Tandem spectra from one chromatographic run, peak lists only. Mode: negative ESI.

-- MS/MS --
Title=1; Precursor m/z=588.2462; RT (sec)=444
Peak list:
570.206  100
552.206  43
525.365  29
511.158  29
413.168  29
395.158  29
266.077  14
161.016  14
156.027  14
145.060  14

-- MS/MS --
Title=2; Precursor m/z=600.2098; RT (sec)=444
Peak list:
582.259  50
437.131  50
428.152  50
397.088  50
207.043  100
189.041  100
145.050  100
113.027  100
94.982  100
59.018  50

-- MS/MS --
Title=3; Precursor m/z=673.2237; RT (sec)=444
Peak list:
610.383  25
600.246  25
593.236  100
582.259  25
549.182  25
429.159  50
232.085  25
175.021  25
169.000  25
96.969  21

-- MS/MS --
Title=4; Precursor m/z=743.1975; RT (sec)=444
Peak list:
673.656  33
673.401  33
673.193  100
663.200  33
610.411  33
593.226  67
579.032  33
563.057  33
369.081  33
61.987  29

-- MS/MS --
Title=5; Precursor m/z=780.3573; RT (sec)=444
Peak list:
743.264  50
743.153  100
660.091  50
623.065  50
411.099  50
276.074  50
199.000  43
184.068  43
124.043  43
41.997  43

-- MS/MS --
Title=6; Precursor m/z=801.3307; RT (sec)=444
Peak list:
783.305  100
783.124  50
780.248  50
757.279  50
297.074  50
259.068  43
195.043  43
154.060  43
72.993  43
59.015  43

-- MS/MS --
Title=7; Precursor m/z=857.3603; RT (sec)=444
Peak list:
839.259  25
813.261  25
801.283  25
797.235  25
497.158  100
377.160  25
353.060  25
136.012  21
132.992  21
87.008  21

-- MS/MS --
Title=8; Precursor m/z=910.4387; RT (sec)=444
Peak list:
857.284  100
850.980  50
746.310  100
528.262  43
525.227  43
497.136  43
495.082  43
493.077  43
407.021  50
202.073  43

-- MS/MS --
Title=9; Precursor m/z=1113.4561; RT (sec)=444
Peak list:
1082.985  50
1064.799  50
1053.357  50
910.383  100
390.060  50
369.068  43
323.079  43
275.090  43
208.997  43
175.030  43

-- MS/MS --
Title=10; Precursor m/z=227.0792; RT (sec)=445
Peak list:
166.982  33
139.083  67
128.032  33
102.057  33
98.029  33
96.963  33
78.961  33
68.997  67
59.016  100
57.004  29

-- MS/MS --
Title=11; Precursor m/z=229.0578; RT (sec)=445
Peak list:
211.138  28
138.983  14
126.055  28
122.967  14
113.035  28
102.054  28
98.026  14
96.973  28
83.052  28
78.957  100

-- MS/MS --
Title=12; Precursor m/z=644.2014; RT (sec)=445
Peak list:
602.242  33
585.183  11
584.153  11
512.122  44
459.030  11
381.130  11
295.056  100
277.056  44
133.020  11
113.026  11

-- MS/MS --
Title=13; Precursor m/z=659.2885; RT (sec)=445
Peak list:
644.162  40
641.244  80
596.393  100
577.113  20
516.999  20
207.007  40
154.973  60
111.007  40
78.952  20
61.989  20

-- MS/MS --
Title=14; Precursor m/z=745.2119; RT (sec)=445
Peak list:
715.274  50
682.494  50
665.178  50
659.255  100
641.241  50
596.400  100
487.064  50
214.064  50
175.027  50
161.041  50

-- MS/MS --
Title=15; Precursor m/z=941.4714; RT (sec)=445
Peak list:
924.289  50
923.905  50
923.418  100
921.407  50
911.907  50
897.337  50
880.607  50
846.326  50
822.365  50
745.159  100

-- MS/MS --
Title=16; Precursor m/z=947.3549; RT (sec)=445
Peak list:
944.323  33
941.440  67
929.299  33
923.426  100
881.554  33
341.094  29
256.053  29
252.014  29
195.057  29
122.978  29

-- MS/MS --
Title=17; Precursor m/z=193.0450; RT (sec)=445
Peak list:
174.902  100
157.903  86
132.923  86
72.993  86

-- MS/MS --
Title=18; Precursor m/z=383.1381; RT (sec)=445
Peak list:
193.037  67
175.030  67
169.062  33
134.053  33
131.034  67
113.029  67
101.025  33
71.013  33
61.988  33
59.013  100

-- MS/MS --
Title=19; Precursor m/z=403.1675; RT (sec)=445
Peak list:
359.189  50
256.091  50
154.968  50
128.036  50
127.044  43
99.009  43
96.959  43
78.924  43
62.993  43
61.988  100

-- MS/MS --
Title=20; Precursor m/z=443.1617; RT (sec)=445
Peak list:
383.119  100
365.212  100
221.068  100
215.107  50
203.027  50
185.042  50
167.020  50
113.027  50
101.023  100
59.018  100

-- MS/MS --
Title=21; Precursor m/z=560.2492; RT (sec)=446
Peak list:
542.121  50
524.403  50
516.200  50
497.287  100
383.111  50
221.055  50
179.060  50
116.038  50
61.988  100
59.013  50

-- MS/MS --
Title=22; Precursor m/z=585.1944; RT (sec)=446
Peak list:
541.225  100
381.062  100
304.050  100
303.068  100
175.030  50
155.029  100
153.015  50
133.013  100
80.922  50
61.990  100

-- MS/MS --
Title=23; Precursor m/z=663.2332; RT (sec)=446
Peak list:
663.233  100
341.112  60
339.093  40
221.074  20
179.063  60
161.046  40
159.011  20
141.020  20
113.023  20
101.030  20

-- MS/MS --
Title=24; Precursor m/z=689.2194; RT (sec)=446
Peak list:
626.378  25
609.224  75
581.174  25
565.187  50
511.177  100
445.115  25
401.114  25
306.084  25
301.048  25
179.048  25

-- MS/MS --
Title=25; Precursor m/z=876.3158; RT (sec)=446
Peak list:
859.228  25
816.130  25
689.192  100
609.210  25
371.085  25
198.089  21
193.029  25
179.052  21
170.046  25
167.143  21

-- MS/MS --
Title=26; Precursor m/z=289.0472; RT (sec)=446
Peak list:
198.952  100
98.062  33
96.974  33
81.036  29
80.914  29
79.956  29
78.958  67
71.018  29
61.989  67
40.020  29

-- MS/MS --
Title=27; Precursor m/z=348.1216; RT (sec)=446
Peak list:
239.048  50
146.047  100
93.021  43
78.963  100
73.026  43
71.012  43
62.987  43
61.987  100
59.013  43
58.032  43

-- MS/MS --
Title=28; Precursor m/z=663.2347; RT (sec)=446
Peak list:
663.226  100
425.107  20
383.103  20
341.104  60
281.077  20
221.057  20
179.060  40
161.053  40
158.995  20
141.025  20

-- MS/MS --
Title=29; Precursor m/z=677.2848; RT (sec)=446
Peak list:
663.211  100
440.927  100
359.138  100
305.050  100
221.061  86
175.023  86
173.011  86
171.008  86
169.064  86
42.034  86

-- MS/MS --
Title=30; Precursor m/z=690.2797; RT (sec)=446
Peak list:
618.192  50
327.136  43
320.996  50
307.066  50
304.104  50
202.073  50
179.056  100
161.005  50
113.027  50
64.000  43

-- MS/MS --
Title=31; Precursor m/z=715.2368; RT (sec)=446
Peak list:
697.314  50
690.174  50
652.463  50
635.155  50
591.218  100
539.157  50
470.186  50
275.078  50
89.025  43
61.986  43

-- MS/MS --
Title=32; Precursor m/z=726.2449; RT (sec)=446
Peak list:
715.338  50
715.191  100
663.229  50
325.101  50
179.062  50
112.990  43
112.039  43
93.035  43
89.026  50
61.987  100

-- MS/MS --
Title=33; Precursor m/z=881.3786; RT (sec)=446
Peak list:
841.777  100
841.272  100
821.426  50
237.092  43
179.056  43
161.043  43
156.988  43
85.031  43
79.958  43
61.987  43

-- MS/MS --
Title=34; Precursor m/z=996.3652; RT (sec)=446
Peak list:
881.357  100
881.203  50
879.610  50
450.966  43
440.313  43
379.116  43
256.091  43
223.994  43
131.035  43
103.006  43

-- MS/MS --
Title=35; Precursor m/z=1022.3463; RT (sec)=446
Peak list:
996.416  20
996.296  40
962.094  20
942.315  100
876.108  20
395.080  40
257.032  17
235.032  17
154.975  17
59.016  17

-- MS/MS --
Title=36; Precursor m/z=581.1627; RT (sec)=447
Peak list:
541.170  33
520.998  33
338.061  33
323.143  33
323.037  33
306.077  100
304.065  67
276.067  33
242.073  33
96.987  33

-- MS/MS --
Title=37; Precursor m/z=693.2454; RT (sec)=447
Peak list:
649.233  50
633.110  50
630.264  50
603.173  100
457.171  50
179.067  43
141.030  43
113.024  43
100.041  43
89.024  43

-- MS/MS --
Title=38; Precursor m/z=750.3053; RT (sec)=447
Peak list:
750.301  50
298.158  25
297.162  25
221.072  25
202.071  25
179.056  100
177.020  25
161.046  50
119.036  25
71.025  25

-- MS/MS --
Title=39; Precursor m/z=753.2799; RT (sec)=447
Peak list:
611.089  33
364.120  33
297.155  67
179.056  67
141.955  29
135.027  29
122.978  29
99.037  29
89.022  29
61.989  100

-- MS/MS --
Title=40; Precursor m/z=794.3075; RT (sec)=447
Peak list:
776.192  50
753.252  50
750.205  100
698.228  50
673.986  50
325.167  50
289.123  43
244.089  43
241.066  43
113.021  43

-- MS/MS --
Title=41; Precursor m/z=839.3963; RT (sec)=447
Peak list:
795.328  100
675.278  46
673.205  9
631.263  19
618.263  51
613.231  9
592.241  9
485.183  9
410.166  9
228.093  9

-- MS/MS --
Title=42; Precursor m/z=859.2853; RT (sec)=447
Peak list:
844.250  7
841.256  7
839.354  100
836.713  7
795.293  14
675.274  7
387.126  6
359.882  6
295.048  6
113.026  6

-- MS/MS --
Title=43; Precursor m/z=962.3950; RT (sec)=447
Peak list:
859.356  25
859.232  100
759.281  25
476.092  21
444.307  21
433.072  21
193.035  25
175.030  21
162.978  21
157.106  21

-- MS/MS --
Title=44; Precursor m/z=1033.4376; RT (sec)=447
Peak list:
1030.127  100
962.356  100
830.267  100
373.126  86
369.068  86
319.068  86
313.037  86
193.039  86
173.015  86
153.067  86

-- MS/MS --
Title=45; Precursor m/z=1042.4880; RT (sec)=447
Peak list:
1033.363  100
1024.352  50
923.102  50
596.318  43
536.036  43
511.206  43
421.078  43
391.046  43
383.012  50
308.087  43

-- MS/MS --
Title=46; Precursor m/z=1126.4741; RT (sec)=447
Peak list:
1067.265  50
1042.472  100
453.043  43
393.013  43
369.074  43
304.006  43
201.059  43
159.034  43
71.013  43
57.978  43

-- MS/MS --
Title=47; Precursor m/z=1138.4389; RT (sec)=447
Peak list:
1134.834  50
1126.395  100
877.311  50
815.264  50
602.049  43
520.010  43
358.002  43
285.054  43
275.116  43
161.048  43

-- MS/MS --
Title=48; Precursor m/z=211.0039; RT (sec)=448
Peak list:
120.942  86
96.958  100
80.969  100
78.957  86

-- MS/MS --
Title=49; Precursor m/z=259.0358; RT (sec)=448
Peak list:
199.177  8
138.978  8
125.075  8
96.970  100
83.056  8
81.036  7
78.957  98
62.963  7
59.018  7
43.002  7

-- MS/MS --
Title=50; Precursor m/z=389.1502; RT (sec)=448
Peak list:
327.144  33
260.085  67
141.020  33
128.040  67
106.976  29
89.045  29
85.032  29
78.958  29
61.992  100
59.015  67

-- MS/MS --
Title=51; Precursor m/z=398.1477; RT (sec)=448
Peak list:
174.072  33
116.930  33
116.032  33
89.024  33
83.049  33
78.954  33
74.022  33
61.985  100
59.015  33
44.998  29

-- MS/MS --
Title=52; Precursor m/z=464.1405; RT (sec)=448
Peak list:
446.100  100
374.093  100
314.057  100
273.082  100
224.021  100
222.026  100
96.026  86
79.956  86
78.922  86
61.988  86

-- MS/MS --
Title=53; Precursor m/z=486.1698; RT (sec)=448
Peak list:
424.215  33
311.163  33
222.015  33
192.992  33
188.995  100
124.004  33
109.043  33
100.033  33
96.956  33
80.962  33

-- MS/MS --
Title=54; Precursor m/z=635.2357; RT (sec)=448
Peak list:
515.176  100
367.113  50
265.149  50
161.045  50
159.027  43
153.050  43
142.050  50
126.055  43
87.008  100
78.919  43

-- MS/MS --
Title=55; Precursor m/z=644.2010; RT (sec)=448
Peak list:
512.118  40
494.108  20
411.085  20
405.141  20
295.065  100
277.054  40
270.078  20
216.055  20
113.023  40
96.967  20

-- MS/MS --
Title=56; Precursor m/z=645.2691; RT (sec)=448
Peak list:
582.392  100
512.138  50
503.149  50
481.094  50
465.102  50
296.070  50
295.060  50
277.056  50
179.056  50
142.050  50

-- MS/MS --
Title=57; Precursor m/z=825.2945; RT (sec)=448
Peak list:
795.336  50
781.301  50
745.136  50
665.193  50
645.247  100
341.107  50
323.095  50
259.048  50
159.002  43
89.022  43

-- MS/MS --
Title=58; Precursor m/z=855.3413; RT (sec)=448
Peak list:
837.307  50
825.507  25
825.253  25
693.257  50
531.183  100
355.123  50
175.062  25
161.048  50
122.975  50
79.956  21

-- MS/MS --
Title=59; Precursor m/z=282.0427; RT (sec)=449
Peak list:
152.048  43
124.014  100
115.047  50
109.003  43
106.978  43
101.976  43
99.056  43
79.956  50
76.972  43
43.003  43

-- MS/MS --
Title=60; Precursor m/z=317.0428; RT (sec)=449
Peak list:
259.025  100
257.244  100
136.963  100
116.930  100
112.033  50
87.008  43
84.988  43
78.959  100
61.990  100
41.997  100

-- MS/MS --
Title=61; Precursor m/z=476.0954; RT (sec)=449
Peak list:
351.059  11
282.025  34
277.058  44
208.029  21
193.039  7
166.019  16
157.013  21
124.007  100
113.024  10
101.022  23

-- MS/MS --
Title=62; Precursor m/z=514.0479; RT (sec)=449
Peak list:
452.338  3
277.054  2
124.001  2
61.988  100

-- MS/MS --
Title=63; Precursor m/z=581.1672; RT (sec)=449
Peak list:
541.157  33
519.142  33
351.057  33
338.051  33
306.080  100
304.060  67
272.091  67
259.018  33
143.047  67
87.012  33

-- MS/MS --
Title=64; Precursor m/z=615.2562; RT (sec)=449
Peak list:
571.281  100
414.993  86
391.235  86
391.060  86
209.089  86
202.103  86
193.017  86
118.042  100
100.039  100
59.013  86

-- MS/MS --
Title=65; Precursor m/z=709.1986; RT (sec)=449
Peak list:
706.978  50
700.201  50
691.253  50
649.155  100
629.206  50
615.237  50
435.057  100
339.197  50
259.007  50
256.089  50

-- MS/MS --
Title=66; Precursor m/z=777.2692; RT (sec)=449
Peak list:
709.794  5
709.169  100
697.237  10
589.167  43
571.157  5
529.154  5
413.140  10
325.195  5
233.065  5
179.058  5

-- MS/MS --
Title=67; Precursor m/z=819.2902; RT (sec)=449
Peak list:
801.312  25
777.206  100
731.181  25
589.109  25
325.174  25
319.058  21
317.128  21
204.013  21
194.032  21
100.006  21

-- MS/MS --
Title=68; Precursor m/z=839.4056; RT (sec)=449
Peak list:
821.386  9
819.257  9
795.420  9
795.313  19
759.765  14
706.287  9
675.300  14
631.249  9
618.249  19
592.231  100

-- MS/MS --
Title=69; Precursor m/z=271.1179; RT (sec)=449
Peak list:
193.997  100
183.114  100
164.069  100
156.046  100
154.954  100
145.101  100
137.070  100
131.080  100
100.078  100
78.918  100

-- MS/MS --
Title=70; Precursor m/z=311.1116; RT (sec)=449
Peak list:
293.077  100
232.926  100
183.015  67
178.059  100
131.079  33
112.052  33
87.005  33
79.956  67
66.034  67
59.015  33

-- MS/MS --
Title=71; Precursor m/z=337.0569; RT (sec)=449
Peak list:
258.921  100
193.037  67
161.013  67
96.967  67
80.955  33
78.922  67
72.990  33
71.012  100
61.988  100
59.014  67

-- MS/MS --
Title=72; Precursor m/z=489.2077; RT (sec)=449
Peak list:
471.119  33
453.148  33
445.134  33
426.305  33
373.167  33
355.147  33
341.065  33
339.135  33
312.128  33
61.990  100

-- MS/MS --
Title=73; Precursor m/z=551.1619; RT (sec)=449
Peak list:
511.140  100
498.250  50
491.139  50
431.112  50
375.089  50
304.003  50
260.005  50
241.005  100
217.082  50
181.006  50

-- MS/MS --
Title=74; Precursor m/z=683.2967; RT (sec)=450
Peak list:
639.186  37
491.145  18
482.266  37
467.180  55
449.175  37
311.170  18
297.135  18
260.073  37
233.082  100
190.077  37

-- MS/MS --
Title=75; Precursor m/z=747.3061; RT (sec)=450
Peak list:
747.309  100
729.188  33
683.182  33
647.180  33
639.253  33
586.217  67
443.143  33
425.134  67
221.059  29
220.089  29

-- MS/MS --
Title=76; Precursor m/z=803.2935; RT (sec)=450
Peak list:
794.354  25
763.706  25
759.266  25
747.133  25
743.047  25
723.299  25
558.167  100
420.095  75
193.035  25
175.023  25

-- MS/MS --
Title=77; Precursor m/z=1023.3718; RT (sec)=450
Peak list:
919.306  25
803.255  100
567.525  21
558.193  21
417.071  21
259.086  21
250.943  21
132.992  21
128.040  21
112.986  21

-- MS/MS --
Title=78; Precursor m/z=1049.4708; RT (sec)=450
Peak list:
1031.404  67
1023.737  33
1023.332  100
476.061  29
403.208  29
356.231  29
301.041  29
225.045  29
204.089  29
175.021  29

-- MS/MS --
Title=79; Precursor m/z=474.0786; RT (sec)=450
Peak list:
430.162  34
240.083  9
192.035  14
182.015  100
138.027  9
136.007  9
124.008  5
115.002  23
61.987  5
59.016  5

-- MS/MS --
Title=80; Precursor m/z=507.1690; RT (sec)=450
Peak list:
430.164  100
356.078  33
331.126  67
304.060  33
242.071  33
228.036  33
193.037  33
182.023  33
179.009  33
175.031  33

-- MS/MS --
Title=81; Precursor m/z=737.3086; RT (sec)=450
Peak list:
719.257  50
719.107  50
697.222  50
657.262  50
649.273  50
561.209  100
361.177  100
125.027  43
115.007  43
85.026  43

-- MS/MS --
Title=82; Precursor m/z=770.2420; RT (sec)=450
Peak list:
761.343  50
737.278  100
719.253  100
682.220  50
649.288  50
590.147  100
233.205  43
196.024  43
161.038  43
61.995  43

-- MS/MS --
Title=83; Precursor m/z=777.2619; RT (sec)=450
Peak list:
770.202  67
697.230  67
679.235  33
589.178  100
325.185  100
196.073  33
179.053  33
175.019  33
117.012  29
89.026  33

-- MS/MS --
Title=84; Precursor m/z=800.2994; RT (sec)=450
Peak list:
777.234  100
756.257  33
697.130  33
624.221  33
589.164  67
580.234  67
325.190  33
300.047  33
170.048  29
154.057  29

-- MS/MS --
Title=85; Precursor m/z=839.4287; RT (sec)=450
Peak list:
836.767  17
830.393  8
821.379  17
800.362  8
800.247  8
795.301  17
759.750  68
675.275  8
631.245  8
592.231  100

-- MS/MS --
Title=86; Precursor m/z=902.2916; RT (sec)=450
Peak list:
855.312  100
795.258  50
531.206  50
321.090  43
313.013  43
268.121  43
220.085  43
162.058  43
161.039  50
116.929  43

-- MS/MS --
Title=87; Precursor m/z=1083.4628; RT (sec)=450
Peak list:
1023.369  50
1005.381  50
963.159  50
919.366  100
902.389  50
902.254  100
474.113  43
196.038  43
193.039  43
113.024  43

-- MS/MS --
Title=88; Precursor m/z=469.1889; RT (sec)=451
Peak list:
272.043  33
222.969  33
221.059  67
211.005  100
179.054  67
141.014  33
111.025  67
78.962  67
59.015  33
42.001  33

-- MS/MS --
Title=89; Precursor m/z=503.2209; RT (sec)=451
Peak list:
440.314  80
356.141  20
339.124  20
222.036  20
221.057  20
220.007  20
179.056  60
161.027  20
146.047  20
61.988  100

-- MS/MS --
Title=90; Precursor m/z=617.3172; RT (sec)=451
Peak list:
599.180  100
554.388  100
440.314  100
203.015  86
184.068  86
152.043  86
141.017  86
128.035  86
112.950  86
61.988  86

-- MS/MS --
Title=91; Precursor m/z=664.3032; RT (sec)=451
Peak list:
646.204  100
628.212  100
617.222  100
584.252  100
527.168  100
439.939  100
356.080  100
333.134  100
179.056  100
87.008  100

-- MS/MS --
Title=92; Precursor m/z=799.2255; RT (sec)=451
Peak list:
686.001  50
679.096  50
611.123  50
497.158  100
430.978  43
396.098  50
336.013  43
323.143  43
293.173  43
259.007  100

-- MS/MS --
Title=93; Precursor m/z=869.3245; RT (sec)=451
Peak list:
866.589  33
851.272  100
825.221  33
809.180  33
779.225  67
141.014  67
127.038  29
124.007  29
80.966  29
55.019  29

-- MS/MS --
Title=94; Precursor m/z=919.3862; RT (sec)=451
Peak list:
907.596  25
907.317  50
901.345  50
829.299  100
539.145  21
532.217  21
523.094  21
522.346  21
498.017  21
202.073  21

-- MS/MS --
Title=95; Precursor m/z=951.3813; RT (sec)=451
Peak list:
919.310  100
891.328  50
869.271  50
829.315  50
801.252  50
324.035  43
314.980  43
314.132  43
144.001  43
69.036  43

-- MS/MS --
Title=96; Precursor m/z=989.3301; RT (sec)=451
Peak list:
951.328  100
929.316  50
909.184  50
907.308  50
458.052  43
333.042  43
319.126  43
298.144  43
243.005  43
141.010  43

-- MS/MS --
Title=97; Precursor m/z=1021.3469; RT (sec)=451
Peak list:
1003.246  50
989.389  100
961.240  50
961.066  50
931.228  50
829.299  50
765.229  50
515.093  50
207.987  43
142.993  43

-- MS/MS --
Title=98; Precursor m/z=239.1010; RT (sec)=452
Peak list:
223.030  100
220.863  7
206.993  7
160.959  7
149.005  7
91.020  7
74.992  14
71.017  6
61.989  7
59.014  7

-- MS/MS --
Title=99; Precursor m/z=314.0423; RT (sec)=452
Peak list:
223.034  33
99.005  29
96.970  100
91.022  33
83.048  29
78.959  100
74.990  29
66.011  29
61.985  100
44.998  29

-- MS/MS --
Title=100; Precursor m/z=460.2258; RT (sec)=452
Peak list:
416.153  67
398.148  67
371.166  67
200.106  33
193.035  33
175.014  33
126.005  100
124.009  67
116.929  33
96.972  33

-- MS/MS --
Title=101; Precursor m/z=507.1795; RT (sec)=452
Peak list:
331.116  100
293.039  100
287.139  100
269.135  100
261.033  100
245.030  100
225.125  100
173.102  100
113.041  86
61.988  86

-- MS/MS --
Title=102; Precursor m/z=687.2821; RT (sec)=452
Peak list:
669.292  50
659.273  100
627.234  50
597.159  50
154.058  43
152.073  43
141.015  43
130.051  43
115.035  43
61.991  43

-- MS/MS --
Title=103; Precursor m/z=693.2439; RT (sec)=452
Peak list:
687.243  67
675.198  100
671.693  33
671.176  33
411.120  67
141.022  33
119.038  33
115.035  29
113.023  33
59.015  29

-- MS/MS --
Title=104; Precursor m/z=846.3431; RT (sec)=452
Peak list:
786.267  33
693.198  100
675.180  33
643.236  67
411.111  33
303.169  29
289.030  29
226.020  29
181.030  29
175.062  29

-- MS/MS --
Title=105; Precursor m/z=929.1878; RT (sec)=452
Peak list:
911.271  50
846.298  100
527.120  43
437.150  43
400.085  43
393.156  43
346.054  43
321.047  43
182.991  43
141.015  43

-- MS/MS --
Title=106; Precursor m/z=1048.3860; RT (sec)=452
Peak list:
929.287  50
929.167  100
557.420  43
523.120  43
516.092  43
476.166  43
471.138  43
375.073  43
370.049  43
215.056  43

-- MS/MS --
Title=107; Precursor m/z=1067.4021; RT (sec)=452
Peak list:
1064.242  50
1048.462  50
1048.312  100
931.357  50
551.088  43
338.085  43
321.118  43
289.102  43
260.015  43
259.021  43

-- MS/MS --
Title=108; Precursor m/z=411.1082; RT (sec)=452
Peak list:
324.061  100
237.034  67
228.076  67
225.929  33
224.081  67
223.816  33
223.267  33
223.089  33
159.052  33
96.967  33

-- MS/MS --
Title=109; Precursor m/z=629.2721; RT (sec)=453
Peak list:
627.286  33
468.123  67
272.089  100
254.073  33
142.054  67
124.006  33
101.018  33
87.009  29
83.016  67
61.990  29

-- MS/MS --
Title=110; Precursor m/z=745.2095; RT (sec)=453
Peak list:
629.224  100
377.076  67
317.046  29
293.186  29
292.044  29
243.023  29
175.021  29
116.941  29
97.028  29
72.994  29

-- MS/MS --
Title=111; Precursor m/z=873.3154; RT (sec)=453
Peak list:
870.395  25
855.328  25
843.345  25
821.379  100
793.329  25
772.251  25
649.202  25
144.900  21
142.048  21
96.966  21

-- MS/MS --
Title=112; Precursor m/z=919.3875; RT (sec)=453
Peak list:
901.308  39
883.324  13
873.267  39
829.320  100
811.268  13
793.289  13
243.049  11
186.078  11
143.990  11
96.969  11

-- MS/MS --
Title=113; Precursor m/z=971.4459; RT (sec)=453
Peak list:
919.349  50
919.238  50
911.305  100
901.312  50
891.303  50
829.316  50
807.311  50
182.991  43
145.976  43
61.988  43

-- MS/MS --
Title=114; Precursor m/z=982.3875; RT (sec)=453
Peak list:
971.398  100
971.236  20
964.285  20
920.317  20
919.332  60
901.321  40
892.155  20
829.283  40
771.247  20
141.024  17

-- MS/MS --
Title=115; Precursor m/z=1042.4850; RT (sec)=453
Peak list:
982.449  33
982.326  100
878.365  67
606.132  29
575.181  29
533.012  29
497.190  29
468.135  29
193.037  29
141.015  29

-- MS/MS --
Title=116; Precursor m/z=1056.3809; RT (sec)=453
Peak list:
1047.629  50
1042.414  100
1042.291  50
1038.321  50
996.262  50
707.187  50
339.091  43
194.059  43
186.068  43
78.959  43

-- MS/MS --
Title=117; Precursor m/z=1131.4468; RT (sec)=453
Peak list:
1056.307  100
632.220  43
601.005  43
527.175  43
498.055  43
467.247  43
406.962  43
257.156  43
152.998  43
80.964  43

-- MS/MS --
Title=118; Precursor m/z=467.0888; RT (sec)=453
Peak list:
346.995  100
333.044  100
193.031  100
115.002  100
87.008  100
85.028  86
79.955  100
72.993  86
71.019  86
59.014  86

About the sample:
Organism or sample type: Haliotis discus hannai
Acquired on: ABI Sciex 5600 TripleTOF
Method: negative ion mode, HILIC
Material: hepatopancreas
Acclimation: 30 °C for 62 days
Treatment: 31 °C acute heat for 3 hours
Run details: chromatography: HILIC; Acquity UPLC BEH Amide (100 x 2.1mm, 1.7µm); heat exposure: group H exposure to 31°C for 3hours
Project: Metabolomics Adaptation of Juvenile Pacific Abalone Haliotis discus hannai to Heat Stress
